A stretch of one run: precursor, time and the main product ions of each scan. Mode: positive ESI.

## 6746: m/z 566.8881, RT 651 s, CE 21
[158.964,46] / [203.085,100] / [282.279,45] / [283.282,37] / [299.305,46] / [310.311,39] / [310.331,23] / [311.314,37] / [327.338,39] / [328.339,37]

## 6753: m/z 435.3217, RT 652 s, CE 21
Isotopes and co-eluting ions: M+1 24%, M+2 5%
[55.591,33] / [60.193,32] / [110.317,38] / [112.611,31] / [116.080,36] / [264.293,34] / [435.325,100]

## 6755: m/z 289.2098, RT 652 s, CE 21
[56.848,13] / [57.493,14] / [58.688,15] / [60.061,14] / [72.814,14] / [88.112,100] / [101.258,13] / [115.574,14] / [162.311,14] / [219.599,14]

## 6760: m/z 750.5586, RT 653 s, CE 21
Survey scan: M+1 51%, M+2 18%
[88.112,100] / [607.391,2] / [750.558,61]

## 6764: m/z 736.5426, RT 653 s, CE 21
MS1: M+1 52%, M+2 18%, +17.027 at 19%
[102.128,3] / [122.129,3] / [169.940,3] / [221.230,2] / [399.003,2] / [495.263,4] / [551.327,7] / [607.389,11] / [663.452,15] / [736.542,100]

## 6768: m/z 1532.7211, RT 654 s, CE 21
[154.339,56] / [169.814,50] / [202.066,100] / [202.090,81] / [247.055,48] / [496.389,70] / [672.864,54] / [716.283,54]

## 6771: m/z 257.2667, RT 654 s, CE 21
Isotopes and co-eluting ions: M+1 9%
[56.998,1] / [59.033,1] / [195.013,2] / [196.006,1] / [202.090,1] / [257.267,100]

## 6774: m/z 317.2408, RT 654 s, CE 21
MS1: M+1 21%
[102.128,100] / [213.898,8] / [214.928,9] / [240.911,8]

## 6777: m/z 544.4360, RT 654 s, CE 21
[83.031,75] / [108.969,83] / [126.047,78] / [140.171,83] / [175.905,89] / [227.084,100] / [280.036,93] / [321.793,88]

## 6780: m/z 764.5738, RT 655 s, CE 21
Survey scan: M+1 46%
[102.128,100] / [764.574,39]

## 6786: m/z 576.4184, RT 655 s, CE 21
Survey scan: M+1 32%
[80.944,20] / [88.112,100] / [102.128,74] / [576.415,47]

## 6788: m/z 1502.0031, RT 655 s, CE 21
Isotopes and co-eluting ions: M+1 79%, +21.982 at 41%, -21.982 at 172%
[225.443,3] / [278.940,10] / [296.951,7] / [515.786,3] / [603.535,17] / [881.472,13] / [882.462,3] / [883.060,3] / [899.478,29] / [1502.004,100]

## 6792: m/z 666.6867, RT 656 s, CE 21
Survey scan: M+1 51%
[85.027,5] / [102.128,100] / [113.903,5] / [202.090,10] / [506.674,5] / [518.228,5] / [565.564,20] / [599.212,5] / [610.402,5] / [666.687,16]

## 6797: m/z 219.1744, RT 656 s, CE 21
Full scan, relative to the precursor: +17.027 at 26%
[201.774,2] / [203.085,12] / [210.169,2] / [219.174,100]

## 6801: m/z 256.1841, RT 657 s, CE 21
[125.107,1] / [194.009,6] / [256.184,100]

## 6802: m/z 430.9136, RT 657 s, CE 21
[60.081,10] / [64.977,16] / [98.984,4] / [118.000,4] / [158.964,100] / [281.015,3] / [294.939,4] / [311.294,4] / [353.334,3] / [430.916,18]

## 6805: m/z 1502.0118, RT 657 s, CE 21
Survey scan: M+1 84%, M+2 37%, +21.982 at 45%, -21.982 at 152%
[278.940,10] / [296.952,4] / [603.534,12] / [708.844,5] / [745.476,6] / [881.460,15] / [899.478,31] / [1219.738,4] / [1396.753,4] / [1502.004,100]

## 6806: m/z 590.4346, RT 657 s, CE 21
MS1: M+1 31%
[102.128,100] / [377.245,16] / [408.189,19] / [442.829,15] / [470.881,15] / [475.294,18] / [546.427,16] / [590.428,19]

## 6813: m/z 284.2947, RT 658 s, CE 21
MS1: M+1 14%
[203.085,2] / [284.295,100]

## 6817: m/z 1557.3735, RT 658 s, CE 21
[162.118,100] / [446.118,89] / [575.056,98] / [956.260,92]

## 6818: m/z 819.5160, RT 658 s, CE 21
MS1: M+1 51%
[119.848,36] / [141.021,34] / [156.175,100] / [262.883,34] / [424.173,36]

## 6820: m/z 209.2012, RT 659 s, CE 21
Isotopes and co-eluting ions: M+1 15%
[149.023,4] / [209.201,100]

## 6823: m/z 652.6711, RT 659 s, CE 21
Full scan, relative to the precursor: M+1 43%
[71.076,8] / [88.112,100] / [140.124,7] / [162.811,9] / [173.058,7] / [346.688,7] / [359.192,7] / [565.563,11] / [572.617,8] / [652.672,34]

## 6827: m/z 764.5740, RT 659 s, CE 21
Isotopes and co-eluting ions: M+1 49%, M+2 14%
[95.095,12] / [102.128,100] / [103.131,34] / [107.967,14] / [110.089,15] / [118.041,16] / [216.941,15] / [221.881,14] / [488.229,13] / [573.485,17]

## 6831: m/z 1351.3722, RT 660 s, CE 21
[149.045,31] / [221.084,60] / [225.043,43] / [239.094,37] / [299.062,63] / [341.018,25] / [355.070,100] / [356.070,38] / [359.028,37] / [429.089,34]

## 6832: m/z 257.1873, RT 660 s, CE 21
[79.088,1] / [93.873,1] / [101.866,1] / [107.007,1] / [194.009,1] / [195.012,4] / [196.005,2] / [257.188,100]

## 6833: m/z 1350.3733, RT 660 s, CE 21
[149.045,13] / [221.084,19] / [225.043,9] / [239.095,9] / [281.051,13] / [299.062,18] / [355.070,30] / [359.028,13] / [429.088,16] / [1350.371,100]

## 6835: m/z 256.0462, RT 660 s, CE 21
[88.076,9] / [194.009,60] / [256.046,100]

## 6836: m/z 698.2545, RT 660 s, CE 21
[221.084,46] / [225.044,38] / [239.096,53] / [277.163,28] / [295.103,51] / [309.149,28] / [369.122,46] / [372.073,29] / [564.901,30] / [698.257,100]

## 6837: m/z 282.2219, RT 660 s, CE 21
[139.892,4] / [230.898,5] / [282.222,100]

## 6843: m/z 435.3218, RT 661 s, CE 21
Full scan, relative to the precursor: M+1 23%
[60.968,26] / [77.987,26] / [168.156,31] / [360.831,31] / [435.325,100]

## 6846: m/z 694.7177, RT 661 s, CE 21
[102.128,100] / [156.873,18] / [156.939,15] / [593.599,22] / [694.717,23]

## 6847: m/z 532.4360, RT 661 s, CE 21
[109.897,16] / [142.123,64] / [203.086,100] / [490.419,15]

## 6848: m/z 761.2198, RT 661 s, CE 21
[80.948,4] / [158.964,5] / [184.073,100] / [185.077,5] / [199.013,4] / [300.060,4] / [301.059,4] / [462.434,4] / [691.533,4] / [761.219,33]

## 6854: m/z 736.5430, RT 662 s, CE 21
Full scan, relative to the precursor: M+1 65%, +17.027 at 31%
[92.956,3] / [112.981,2] / [153.831,2] / [352.218,3] / [495.269,4] / [551.328,11] / [607.391,9] / [663.454,14] / [736.542,100]

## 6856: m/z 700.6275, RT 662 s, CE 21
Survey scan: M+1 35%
[75.052,34] / [143.016,76] / [222.808,30] / [683.602,100]

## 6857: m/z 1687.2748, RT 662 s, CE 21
[166.021,79] / [292.010,91] / [376.264,82] / [501.758,89] / [513.829,81] / [858.235,89] / [949.627,100] / [1043.594,86] / [1049.403,83]

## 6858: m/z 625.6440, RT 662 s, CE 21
[82.974,16] / [88.112,100] / [242.266,18] / [289.041,16] / [349.267,19] / [367.420,16] / [453.068,16] / [513.256,51] / [588.844,17] / [625.637,54]

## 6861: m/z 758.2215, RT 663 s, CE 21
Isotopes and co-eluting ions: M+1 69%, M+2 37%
[149.045,11] / [184.073,13] / [281.052,15] / [299.062,33] / [355.070,14] / [359.028,16] / [415.036,16] / [429.087,12] / [503.106,15] / [758.221,100]

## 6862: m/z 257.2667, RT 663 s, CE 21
[61.960,1] / [92.006,1] / [94.123,1] / [152.188,1] / [195.012,3] / [196.005,1] / [257.267,100]

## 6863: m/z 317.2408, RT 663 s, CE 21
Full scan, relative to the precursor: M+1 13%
[53.021,9] / [102.128,100]

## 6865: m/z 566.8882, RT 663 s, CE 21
[158.964,74] / [281.295,81] / [282.279,54] / [283.283,97] / [299.306,64] / [300.309,82] / [310.310,67] / [311.314,100] / [328.340,64] / [430.913,56]

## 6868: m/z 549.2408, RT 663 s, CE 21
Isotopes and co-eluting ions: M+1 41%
[84.097,45] / [148.898,52] / [202.090,93] / [253.028,45] / [285.253,45] / [407.014,49] / [413.267,100]

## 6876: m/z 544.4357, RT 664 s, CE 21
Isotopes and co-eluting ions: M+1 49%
[156.978,81] / [201.889,86] / [216.851,100] / [246.800,96] / [271.957,91]

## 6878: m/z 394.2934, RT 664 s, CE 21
[90.932,69] / [91.993,67] / [119.989,73] / [151.028,94] / [153.878,68] / [165.884,76] / [209.118,84] / [221.888,76] / [394.297,100]

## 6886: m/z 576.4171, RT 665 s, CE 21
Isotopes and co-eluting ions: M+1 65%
[88.112,100] / [102.128,98] / [149.101,20] / [576.415,52]

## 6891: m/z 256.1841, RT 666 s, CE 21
[88.076,1] / [157.079,1] / [194.009,5] / [256.184,100]

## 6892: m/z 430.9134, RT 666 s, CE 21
[60.081,9] / [64.978,11] / [90.965,3] / [98.984,5] / [158.964,100] / [164.032,3] / [210.951,3] / [311.294,4] / [405.058,4] / [430.913,10]

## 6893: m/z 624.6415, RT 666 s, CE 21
[88.112,100] / [137.154,8] / [221.085,17] / [295.102,9] / [352.898,8] / [369.122,11] / [436.059,7] / [513.255,10] / [537.534,10] / [565.566,23]

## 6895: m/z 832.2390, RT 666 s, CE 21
[170.153,9] / [221.085,11] / [239.095,9] / [281.052,11] / [299.062,16] / [355.070,55] / [359.031,8] / [415.038,10] / [503.109,10] / [832.239,100]

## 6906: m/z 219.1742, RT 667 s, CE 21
[93.959,2] / [115.132,2] / [177.091,2] / [219.174,100]

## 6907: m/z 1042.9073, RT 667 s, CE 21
[203.085,100] / [280.252,20] / [292.345,20] / [364.925,23] / [381.927,22] / [439.055,22] / [449.793,22] / [602.718,20] / [722.349,20] / [770.769,25]

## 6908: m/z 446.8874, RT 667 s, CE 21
[66.096,24] / [149.024,52] / [167.034,30] / [174.938,100]

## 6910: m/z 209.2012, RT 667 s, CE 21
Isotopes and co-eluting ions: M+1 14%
[149.023,4] / [167.034,1] / [209.201,100]

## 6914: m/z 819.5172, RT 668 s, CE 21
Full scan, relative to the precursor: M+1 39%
[105.950,38] / [156.175,35] / [184.190,35] / [344.297,43] / [442.395,50] / [547.471,100] / [548.476,78]

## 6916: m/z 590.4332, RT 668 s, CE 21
[102.128,100] / [160.857,16] / [247.054,15] / [255.190,16] / [347.938,19] / [590.427,38]

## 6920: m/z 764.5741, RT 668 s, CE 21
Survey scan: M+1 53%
[102.128,100] / [764.574,38]

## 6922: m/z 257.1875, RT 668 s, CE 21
[125.107,1] / [195.013,4] / [202.090,2] / [230.103,1] / [257.188,100]

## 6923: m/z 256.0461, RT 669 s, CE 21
[88.076,8] / [194.009,58] / [256.046,100]

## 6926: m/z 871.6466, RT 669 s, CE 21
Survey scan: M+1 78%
[202.090,15] / [209.201,100] / [339.298,10] / [496.799,11] / [731.613,10]

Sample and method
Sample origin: Homo sapiens; human cytomegalovirus
Mass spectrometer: Thermo Orbitrap Exploris 240
Preparation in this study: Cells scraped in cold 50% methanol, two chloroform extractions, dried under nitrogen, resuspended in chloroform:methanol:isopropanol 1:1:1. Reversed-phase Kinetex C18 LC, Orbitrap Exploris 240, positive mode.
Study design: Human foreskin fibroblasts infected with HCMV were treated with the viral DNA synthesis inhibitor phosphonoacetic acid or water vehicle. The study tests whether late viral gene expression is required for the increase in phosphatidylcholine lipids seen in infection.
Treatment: HCMV infection with vehicle (water)
Method: positive mode, reversed phase C18
Time: 72 hours post infection
Strain: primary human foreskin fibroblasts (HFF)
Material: cultured primary fibroblast cells
Title: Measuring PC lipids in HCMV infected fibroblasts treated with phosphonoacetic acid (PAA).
